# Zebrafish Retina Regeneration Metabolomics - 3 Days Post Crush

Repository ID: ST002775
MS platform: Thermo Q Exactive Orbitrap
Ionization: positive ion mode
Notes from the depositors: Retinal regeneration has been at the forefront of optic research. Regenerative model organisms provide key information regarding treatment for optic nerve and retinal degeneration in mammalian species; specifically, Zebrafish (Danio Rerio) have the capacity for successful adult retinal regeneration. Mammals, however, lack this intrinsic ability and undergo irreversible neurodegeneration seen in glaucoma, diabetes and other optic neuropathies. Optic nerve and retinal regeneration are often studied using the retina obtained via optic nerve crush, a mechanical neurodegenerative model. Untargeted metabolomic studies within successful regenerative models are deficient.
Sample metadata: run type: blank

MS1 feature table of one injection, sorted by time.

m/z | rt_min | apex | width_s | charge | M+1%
271.227 | 4.51 | 2.4e4 | 14 | - | -
285.996 | 4.53 | 3.2e4 | 46 | - | -
98.920 | 4.53 | 2.9e4 | 7 | - | -
270.798 | 4.53 | 2.8e4 | 12 | - | -
283.175 | 4.53 | 2.8e4 | 12 | - | -
225.881 | 4.53 | 2.7e4 | 23 | - | -
296.821 | 4.53 | 2.7e4 | 27 | - | -
251.164 | 4.53 | 2.5e4 | 10 | - | -
264.014 | 4.55 | 3.8e4 | 57 | - | -
212.839 | 4.55 | 3.4e4 | 36 | - | -
482.405 | 4.55 | 2.6e4 | 9 | - | -
208.891 | 4.55 | 2.1e4 | 8 | - | -
254.824 | 4.56 | 4.8e4 | 40 | - | -
280.847 | 4.56 | 4.4e4 | 51 | - | -
272.795 | 4.56 | 3.9e4 | 22 | - | -
258.818 | 4.58 | 3.3e4 | 23 | - | -
314.779 | 4.58 | 2.8e4 | 20 | - | -
165.127 | 4.58 | 2.6e4 | 20 | - | -
269.175 | 4.58 | 2.2e4 | 17 | - | -
137.107 | 4.60 | 5.5e4 | 12 | - | -
87.056 | 4.60 | 5.1e4 | 10 | - | -
214.836 | 4.60 | 3.7e4 | 32 | - | -
282.844 | 4.60 | 3.0e4 | 15 | - | -
336.861 | 4.60 | 2.9e4 | 30 | - | -
172.097 | 4.60 | 2.4e4 | 19 | - | -
212.139 | 4.63 | 4.4e4 | 13 | - | -
224.886 | 4.63 | 4.1e4 | 70 | - | -
281.843 | 4.63 | 3.9e4 | 66 | - | -
206.894 | 4.63 | 3.6e4 | 39 | - | -
172.133 | 4.63 | 3.0e4 | 42 | - | -
228.037 | 4.65 | 2.5e4 | 10 | - | -
213.149 | 4.65 | 2.4e4 | 17 | - | -
306.272 | 4.65 | 2.3e4 | 41 | - | -
102.055 | 4.65 | 2.3e4 | 9 | - | -
256.263 | 4.65 | 2.1e4 | 6 | - | -
128.082 | 4.67 | 4.9e4 | 36 | - | -
218.936 | 4.67 | 3.7e4 | 32 | - | -
283.840 | 4.67 | 3.3e4 | 31 | - | -
300.885 | 4.67 | 3.0e4 | 25 | - | -
200.859 | 4.67 | 2.7e4 | 24 | - | -
142.086 | 4.67 | 2.6e4 | 6 | - | -
115.958 | 4.69 | 4.1e4 | 43 | - | -
216.923 | 4.69 | 4.0e4 | 43 | - | -
129.988 | 4.69 | 2.6e4 | 5 | - | -
234.178 | 4.69 | 2.2e4 | 7 | - | -
226.952 | 4.70 | 2.6e4 | 12 | - | -
123.044 | 4.70 | 1.9e4 | 5 | - | -
140.903 | 4.72 | 6.1e4 | 40 | - | -
129.139 | 4.72 | 5.3e4 | 9 | - | -
175.913 | 4.72 | 3.4e4 | 23 | - | -
251.164 | 4.72 | 2.5e4 | 37 | - | -
190.848 | 4.74 | 4.0e4 | 26 | - | -
192.845 | 4.74 | 3.6e4 | 24 | - | -
112.112 | 4.74 | 2.9e4 | 81 | - | -
248.807 | 4.74 | 2.1e4 | 6 | - | -
164.921 | 4.76 | 2.7e4 | 24 | - | -
610.184 | 4.76 | 2.5e4 | 10 | - | -
200.877 | 4.77 | 3.0e4 | 38 | - | -
177.127 | 4.77 | 2.3e4 | 14 | - | -
97.040 | 4.77 | 2.1e4 | 13 | - | -
203.223 | 4.79 | 3.8e4 | 15 | - | -
132.890 | 4.81 | 4.4e4 | 32 | - | -
293.196 | 4.81 | 2.8e4 | 46 | - | -
361.811 | 4.81 | 2.5e4 | 25 | - | -
132.150 | 4.83 | 5.8e4 | 103 | - | -
173.916 | 4.83 | 4.2e4 | 41 | - | -
134.887 | 4.83 | 2.7e4 | 14 | - | -
166.144 | 4.83 | 2.2e4 | 14 | - | -
180.159 | 4.83 | 1.9e4 | 7 | - | -
201.123 | 4.84 | 2.9e4 | 24 | - | -
226.953 | 4.84 | 2.6e4 | 13 | - | -
269.175 | 4.84 | 2.3e4 | 20 | - | -
235.205 | 4.84 | 2.1e4 | 14 | - | -
75.056 | 4.84 | 2.0e4 | 5 | - | -
101.116 | 4.86 | 3.8e4 | 99 | - | -
399.250 | 4.86 | 3.0e4 | 26 | - | -
300.202 | 4.86 | 2.3e4 | 8 | - | -
171.186 | 4.90 | 4.5e4 | 41 | - | -
277.910 | 4.90 | 2.4e4 | 6 | - | -
108.045 | 4.90 | 2.2e4 | 13 | - | -
124.039 | 4.90 | 2.2e4 | 15 | - | -
421.823 | 4.91 | 2.9e4 | 43 | - | -
210.906 | 4.91 | 2.4e4 | 16 | - | -
302.939 | 4.91 | 2.2e4 | 20 | - | -
256.300 | 4.91 | 2.1e4 | 12 | - | -
199.101 | 4.91 | 1.9e4 | 6 | - | -
327.078 | 4.93 | 2.1e4 | 7 | - | -
301.141 | 4.93 | 2.0e4 | 12 | - | -
114.094 | 4.95 | 4.6e4 | 18 | - | -
70.066 | 4.95 | 4.0e4 | 119 | - | -
135.003 | 4.95 | 2.5e4 | 9 | - | -
122.060 | 4.95 | 2.1e4 | 16 | - | -
306.081 | 4.97 | 4.9e4 | 47 | - | -
138.103 | 4.97 | 4.4e4 | 46 | - | -
146.173 | 4.97 | 3.7e4 | 55 | - | -
212.139 | 4.98 | 3.3e4 | 5 | - | -
141.164 | 4.98 | 2.5e4 | 34 | - | -
306.300 | 5.00 | 4.3e4 | 76 | - | -
284.099 | 5.02 | 3.1e4 | 10 | - | -
144.915 | 5.02 | 2.5e4 | 41 | - | -
177.112 | 5.02 | 2.3e4 | 24 | - | -
183.945 | 5.04 | 4.2e4 | 46 | - | -
253.128 | 5.04 | 2.9e4 | 4 | - | -
253.216 | 5.04 | 2.5e4 | 17 | - | -
191.128 | 5.05 | 2.3e4 | 5 | - | -
118.142 | 5.05 | 2.3e4 | 68 | - | -
348.070 | 5.05 | 2.2e4 | 20 | - | -
164.008 | 5.07 | 3.3e4 | 81 | - | -
109.065 | 5.07 | 2.5e4 | 6 | - | -
85.065 | 5.07 | 1.9e4 | 7 | - | -
358.201 | 5.09 | 5.8e4 | 61 | - | -
177.958 | 5.09 | 5.5e4 | 30 | - | -
157.080 | 5.11 | 6.1e4 | 41 | - | -
173.201 | 5.11 | 3.0e4 | 41 | - | -
450.018 | 5.11 | 2.8e4 | 24 | - | -
125.071 | 5.11 | 2.7e4 | 19 | - | -
227.164 | 5.11 | 2.1e4 | 15 | - | -
142.976 | 5.12 | 4.7e4 | 26 | - | -
320.316 | 5.12 | 3.6e4 | 60 | - | -
205.159 | 5.12 | 2.0e4 | 12 | - | -
151.035 | 5.14 | 3.2e4 | 34 | - | -
283.019 | 5.14 | 2.2e4 | 14 | - | -
102.055 | 5.14 | 2.0e4 | 29 | - | -
250.201 | 5.16 | 6.1e4 | 97 | - | -
428.037 | 5.16 | 4.9e4 | 48 | - | -
184.003 | 5.16 | 3.1e4 | 23 | - | -
218.984 | 5.16 | 3.0e4 | 26 | - | -
144.957 | 5.16 | 2.9e4 | 31 | - | -
244.920 | 5.16 | 2.7e4 | 32 | - | -
174.957 | 5.16 | 2.7e4 | 19 | - | -
136.931 | 5.16 | 2.5e4 | 17 | - | -
142.026 | 5.16 | 2.3e4 | 16 | - | -
168.016 | 5.16 | 1.9e4 | 8 | - | -
208.944 | 5.18 | 5.6e4 | 52 | - | -
208.039 | 5.18 | 5.1e4 | 49 | - | -
436.342 | 5.18 | 4.2e4 | 68 | - | -
324.217 | 5.18 | 3.5e4 | 55 | - | -
226.910 | 5.18 | 3.2e4 | 35 | - | -
213.923 | 5.18 | 2.7e4 | 36 | - | -
214.918 | 5.18 | 2.7e4 | 25 | - | -
613.159 | 5.18 | 2.5e4 | 10 | - | -
269.175 | 5.19 | 2.0e4 | 6 | - | -
195.968 | 5.21 | 4.3e4 | 21 | - | -
336.902 | 5.21 | 3.8e4 | 34 | - | -
185.023 | 5.21 | 2.9e4 | 29 | - | -
249.970 | 5.21 | 2.5e4 | 18 | - | -
80.050 | 5.21 | 2.5e4 | 41 | - | -
304.931 | 5.23 | 5.1e4 | 38 | - | -
254.949 | 5.23 | 4.9e4 | 40 | - | -
113.964 | 5.23 | 4.3e4 | 43 | - | -
130.967 | 5.23 | 2.2e4 | 14 | - | -
126.990 | 5.24 | 3.1e4 | 20 | - | -
114.094 | 5.26 | 3.5e4 | 13 | - | -
170.093 | 5.26 | 2.3e4 | 27 | - | -
121.029 | 5.26 | 2.1e4 | 12 | - | -
340.873 | 5.28 | 4.5e4 | 47 | - | -
204.919 | 5.28 | 3.1e4 | 47 | - | -
334.303 | 5.28 | 2.0e4 | 8 | - | -
141.127 | 5.28 | 2.0e4 | 18 | - | -
293.196 | 5.28 | 1.9e4 | 12 | - | -
128.951 | 5.30 | 3.0e4 | 39 | - | -
200.049 | 5.30 | 2.9e4 | 18 | - | -
97.040 | 5.30 | 2.6e4 | 20 | - | -
147.113 | 5.30 | 2.2e4 | 5 | - | -
327.078 | 5.30 | 2.2e4 | 9 | - | -
226.954 | 5.31 | 4.9e4 | 23 | - | -
186.981 | 5.31 | 2.9e4 | 32 | - | -
185.983 | 5.31 | 2.5e4 | 25 | - | -
399.251 | 5.31 | 2.4e4 | 12 | - | -
161.128 | 5.31 | 2.3e4 | 29 | - | -
156.150 | 5.31 | 2.1e4 | 4 | - | -
262.907 | 5.31 | 2.0e4 | 13 | - | -
323.225 | 5.33 | 4.7e4 | 4 | - | -
280.907 | 5.33 | 2.9e4 | 44 | - | -
113.071 | 5.33 | 2.3e4 | 19 | - | -
164.921 | 5.33 | 2.1e4 | 18 | - | -
537.165 | 5.33 | 1.7e4 | 9 | - | -
188.128 | 5.35 | 3.7e4 | 173 | - | -
128.144 | 5.35 | 2.9e4 | 81 | - | -
128.046 | 5.35 | 2.5e4 | 9 | - | -
191.128 | 5.35 | 2.3e4 | 16 | - | -
103.039 | 5.35 | 2.2e4 | 36 | - | -
138.066 | 5.35 | 1.9e4 | 8 | - | -
200.041 | 5.37 | 4.2e4 | 32 | - | -
210.906 | 5.37 | 2.9e4 | 26 | - | -
201.123 | 5.37 | 2.3e4 | 14 | - | -
302.939 | 5.38 | 4.4e4 | 27 | - | -
168.158 | 5.38 | 2.4e4 | 20 | - | -
145.954 | 5.38 | 2.2e4 | 13 | - | -
408.861 | 5.42 | 2.2e4 | 21 | - | -
308.279 | 5.42 | 1.8e4 | 8 | - | -
142.097 | 5.44 | 1.9e4 | 7 | - | -
294.877 | 5.45 | 4.4e4 | 13 | - | -
331.892 | 5.47 | 3.9e4 | 44 | - | -
214.253 | 5.47 | 1.8e4 | 7 | - | -
217.103 | 5.49 | 3.4e4 | 10 | - | -
88.040 | 5.49 | 2.1e4 | 9 | - | -
450.018 | 5.49 | 2.1e4 | 14 | - | -
109.065 | 5.49 | 2.0e4 | 10 | - | -
129.988 | 5.51 | 2.8e4 | 30 | - | -
158.118 | 5.51 | 2.2e4 | 23 | - | -
224.149 | 5.51 | 1.8e4 | 7 | - | -
242.973 | 5.52 | 3.8e4 | 28 | - | -
217.113 | 5.52 | 3.3e4 | 24 | - | -
371.840 | 5.52 | 2.8e4 | 27 | - | -
191.128 | 5.52 | 2.1e4 | 5 | - | -
174.112 | 5.52 | 1.9e4 | 8 | - | -
179.091 | 5.52 | 1.8e4 | 8 | - | -
212.100 | 5.54 | 2.9e4 | 99 | - | -
403.857 | 5.54 | 1.9e4 | 7 | - | -
212.939 | 5.56 | 3.5e4 | 32 | - | -
180.159 | 5.56 | 2.4e4 | 10 | - | -
201.008 | 5.56 | 2.2e4 | 12 | - | -
238.907 | 5.56 | 2.1e4 | 14 | - | -
193.159 | 5.56 | 2.0e4 | 10 | - | -
107.090 | 5.56 | 1.9e4 | 5 | - | -
278.893 | 5.58 | 5.3e4 | 28 | - | -
98.097 | 5.58 | 3.8e4 | 91 | - | -
336.861 | 5.58 | 3.5e4 | 27 | - | -
447.347 | 5.58 | 2.1e4 | 7 | - | -
98.072 | 5.58 | 2.0e4 | 8 | - | -
356.880 | 5.59 | 5.5e4 | 27 | - | -
228.037 | 5.59 | 2.9e4 | 27 | - | -
280.900 | 5.59 | 2.7e4 | 22 | - | -
430.843 | 5.59 | 2.5e4 | 16 | - | -
440.833 | 5.59 | 2.3e4 | 17 | - | -
137.106 | 5.59 | 2.2e4 | 20 | - | -
159.065 | 5.59 | 2.1e4 | 16 | - | -
235.205 | 5.59 | 1.9e4 | 12 | - | -
120.048 | 5.61 | 3.9e4 | 30 | - | -
187.133 | 5.61 | 3.0e4 | 158 | - | -
156.063 | 5.61 | 2.1e4 | 7 | - | -
218.936 | 5.63 | 4.2e4 | 29 | - | -
235.905 | 5.63 | 2.5e4 | 15 | - | -
432.852 | 5.63 | 2.1e4 | 9 | - | -
269.247 | 5.63 | 1.9e4 | 7 | - | -
353.874 | 5.65 | 5.9e4 | 19 | - | -
206.152 | 5.65 | 3.2e4 | 21 | - | -
131.070 | 5.65 | 3.0e4 | 66 | - | -
187.096 | 5.65 | 2.9e4 | 108 | - | -
143.070 | 5.65 | 2.7e4 | 52 | - | -
81.018 | 5.65 | 2.7e4 | 38 | - | -
253.216 | 5.65 | 2.4e4 | 31 | - | -
166.144 | 5.65 | 2.3e4 | 44 | - | -
417.812 | 5.65 | 2.2e4 | 15 | - | -
544.801 | 5.65 | 2.1e4 | 5 | - | -
279.903 | 5.66 | 4.6e4 | 26 | - | -
378.862 | 5.66 | 4.5e4 | 22 | - | -
302.889 | 5.66 | 3.7e4 | 24 | - | -
362.855 | 5.66 | 3.4e4 | 24 | - | -
210.134 | 5.66 | 2.4e4 | 13 | - | -
284.814 | 5.66 | 2.3e4 | 13 | - | -
92.071 | 5.66 | 2.3e4 | 25 | - | -
186.149 | 5.66 | 2.1e4 | 14 | - | -
122.060 | 5.66 | 2.0e4 | 6 | - | -
484.834 | 5.68 | 4.1e4 | 17 | - | -
144.102 | 5.68 | 2.8e4 | 85 | - | -
281.910 | 5.68 | 2.8e4 | 18 | - | -
174.112 | 5.68 | 1.8e4 | 7 | - | -
184.889 | 5.70 | 5.2e4 | 71 | - | -
506.816 | 5.70 | 4.5e4 | 13 | - | -
115.131 | 5.70 | 3.4e4 | 95 | - | -
168.123 | 5.70 | 3.2e4 | 148 | - | -
446.850 | 5.70 | 3.0e4 | 16 | - | -
271.227 | 5.70 | 3.0e4 | 107 | - | -
385.840 | 5.70 | 2.9e4 | 12 | - | -
438.863 | 5.70 | 2.8e4 | 12 | - | -
120.066 | 5.70 | 2.1e4 | 37 | - | -
125.071 | 5.70 | 2.1e4 | 23 | - | -
128.954 | 5.72 | 5.7e4 | 18 | - | -
514.837 | 5.72 | 4.9e4 | 6 | - | -
198.957 | 5.72 | 4.7e4 | 16 | - | -
304.894 | 5.72 | 4.1e4 | 30 | - | -
306.894 | 5.72 | 3.8e4 | 36 | - | -
368.872 | 5.72 | 3.4e4 | 7 | - | -
414.878 | 5.72 | 2.8e4 | 7 | - | -
159.102 | 5.72 | 2.0e4 | 16 | - | -
135.104 | 5.72 | 2.0e4 | 8 | - | -
121.029 | 5.73 | 2.0e4 | 10 | - | -
169.170 | 5.75 | 5.9e4 | 66 | - | -
572.834 | 5.75 | 4.7e4 | 10 | - | -
148.004 | 5.75 | 4.7e4 | 8 | - | -
139.098 | 5.75 | 4.7e4 | 19 | - | -
264.928 | 5.75 | 4.0e4 | 9 | - | -
252.876 | 5.75 | 3.8e4 | 12 | - | -
160.097 | 5.75 | 2.9e4 | 67 | - | -
213.148 | 5.75 | 2.7e4 | 36 | - | -
299.258 | 5.75 | 2.2e4 | 8 | - | -
310.913 | 5.75 | 2.0e4 | 7 | - | -
140.126 | 5.77 | 5.9e4 | 69 | - | -
128.071 | 5.77 | 4.7e4 | 244 | - | -
156.150 | 5.77 | 3.6e4 | 28 | - | -
237.973 | 5.77 | 3.4e4 | 5 | - | -
182.165 | 5.77 | 2.8e4 | 16 | - | -
492.884 | 5.79 | 5.8e4 | 8 | - | -
240.092 | 5.79 | 4.0e4 | 80 | - | -
378.900 | 5.79 | 3.7e4 | 7 | - | -
146.092 | 5.79 | 3.3e4 | 8 | - | -
141.066 | 5.79 | 2.9e4 | 5 | - | -
240.131 | 5.79 | 2.7e4 | 102 | - | -
373.948 | 5.79 | 2.4e4 | 5 | - | -
179.091 | 5.79 | 2.1e4 | 10 | - | -
217.103 | 5.80 | 6.3e4 | 9 | - | -
906.825 | 5.80 | 5.8e4 | 5 | - | -
140.068 | 5.80 | 3.9e4 | 4 | - | -
215.125 | 5.80 | 3.5e4 | 20 | - | -
106.951 | 5.80 | 3.4e4 | 8 | - | -
441.935 | 5.80 | 2.7e4 | 5 | - | -
97.040 | 5.80 | 2.6e4 | 14 | - | -
172.097 | 5.80 | 2.6e4 | 69 | - | -
297.239 | 5.82 | 5.1e4 | 16 | - | -
226.957 | 5.82 | 5.0e4 | 7 | - | -
136.073 | 5.82 | 4.4e4 | 83 | - | -
556.860 | 5.82 | 4.1e4 | 5 | - | -
255.156 | 5.82 | 2.5e4 | 4 | - | -
352.897 | 5.84 | 6.1e4 | 10 | - | -
131.082 | 5.84 | 5.2e4 | 8 | - | -
488.872 | 5.84 | 5.2e4 | 7 | - | -
322.886 | 5.84 | 4.4e4 | 7 | - | -
254.899 | 5.84 | 4.2e4 | 8 | - | -
96.081 | 5.84 | 4.0e4 | 102 | - | -
158.165 | 5.84 | 3.9e4 | 84 | - | -
336.927 | 5.84 | 3.6e4 | 6 | - | -
662.803 | 5.84 | 3.3e4 | 7 | - | -
447.904 | 5.84 | 3.2e4 | 7 | - | -
293.196 | 5.84 | 2.9e4 | 36 | - | -
320.863 | 5.84 | 2.4e4 | 4 | - | -
560.871 | 5.84 | 2.3e4 | 6 | - | -
99.044 | 5.84 | 1.9e4 | 12 | - | -
512.868 | 5.86 | 5.9e4 | 5 | - | -
580.855 | 5.86 | 4.9e4 | 5 | - | -
125.032 | 5.86 | 4.4e4 | 21 | - | -
594.816 | 5.86 | 3.9e4 | 8 | - | -
376.893 | 5.87 | 5.0e4 | 8 | - | -
550.217 | 5.87 | 3.1e4 | 164 | - | -
252.189 | 5.87 | 3.1e4 | 140 | - | -
413.885 | 5.87 | 3.0e4 | 14 | - | -
148.097 | 5.87 | 2.9e4 | 91 | - | -
115.088 | 5.87 | 2.7e4 | 27 | - | -
436.342 | 5.87 | 2.5e4 | 27 | - | -
110.060 | 5.87 | 2.5e4 | 34 | - | -
446.850 | 5.89 | 4.7e4 | 39 | - | -
368.872 | 5.89 | 4.7e4 | 37 | - | -
269.175 | 5.89 | 2.5e4 | 21 | - | -
146.173 | 5.89 | 2.5e4 | 13 | - | -
172.133 | 5.89 | 2.1e4 | 8 | - | -
378.862 | 5.91 | 6.0e4 | 34 | - | -
506.816 | 5.91 | 5.3e4 | 34 | - | -
163.123 | 5.91 | 4.1e4 | 159 | - | -
145.066 | 5.91 | 3.2e4 | 6 | - | -
574.804 | 5.91 | 3.1e4 | 14 | - | -
108.074 | 5.91 | 2.1e4 | 34 | - | -
217.113 | 5.93 | 3.4e4 | 20 | - | -
285.298 | 5.93 | 2.2e4 | 8 | - | -
336.861 | 5.94 | 5.1e4 | 38 | - | -
182.962 | 5.94 | 3.7e4 | 64 | - | -
373.845 | 5.94 | 2.2e4 | 5 | - | -
279.902 | 5.96 | 5.8e4 | 46 | - | -
414.878 | 5.96 | 5.8e4 | 36 | - | -
313.882 | 5.96 | 5.3e4 | 51 | - | -
165.991 | 5.96 | 5.1e4 | 12 | - | -
431.851 | 5.96 | 3.7e4 | 46 | - | -
193.107 | 5.96 | 2.8e4 | 115 | - | -
82.945 | 5.98 | 5.4e4 | 59 | - | -
200.972 | 5.98 | 4.7e4 | 101 | - | -
484.834 | 5.98 | 4.6e4 | 43 | - | -
349.874 | 6.00 | 3.0e4 | 32 | - | -
318.895 | 6.00 | 2.8e4 | 14 | - | -
544.801 | 6.00 | 2.5e4 | 14 | - | -
280.900 | 6.01 | 4.1e4 | 34 | - | -
309.203 | 6.01 | 4.1e4 | 71 | - | -
265.112 | 6.01 | 3.7e4 | 47 | - | -
193.159 | 6.01 | 2.9e4 | 66 | - | -
302.882 | 6.01 | 2.5e4 | 14 | - | -
438.863 | 6.01 | 2.3e4 | 14 | - | -
109.076 | 6.01 | 2.3e4 | 84 | - | -
102.055 | 6.01 | 2.0e4 | 6 | - | -
338.870 | 6.03 | 6.2e4 | 44 | - | -
179.064 | 6.03 | 2.7e4 | 94 | - | -
191.128 | 6.03 | 2.5e4 | 13 | - | -
492.855 | 6.03 | 2.2e4 | 14 | - | -
129.988 | 6.05 | 5.3e4 | 55 | - | -
356.880 | 6.05 | 4.7e4 | 41 | - | -
120.987 | 6.05 | 3.7e4 | 48 | - | -
200.041 | 6.05 | 3.5e4 | 62 | - | -
301.884 | 6.05 | 3.3e4 | 36 | - | -
340.873 | 6.05 | 3.1e4 | 35 | - | -
348.201 | 6.05 | 2.7e4 | 19 | - | -
399.250 | 6.05 | 2.7e4 | 12 | - | -
306.272 | 6.05 | 2.3e4 | 8 | - | -
142.086 | 6.05 | 2.3e4 | 8 | - | -
165.127 | 6.05 | 2.1e4 | 7 | - | -
81.045 | 6.05 | 2.0e4 | 6 | - | -
338.859 | 6.05 | 2.0e4 | 9 | - | -
406.329 | 6.08 | 3.3e4 | 61 | - | -
371.315 | 6.08 | 2.8e4 | 13 | - | -
201.123 | 6.10 | 2.7e4 | 42 | - | -
169.159 | 6.10 | 2.2e4 | 18 | - | -
116.127 | 6.10 | 2.0e4 | 9 | - | -
165.147 | 6.13 | 3.4e4 | 95 | - | -
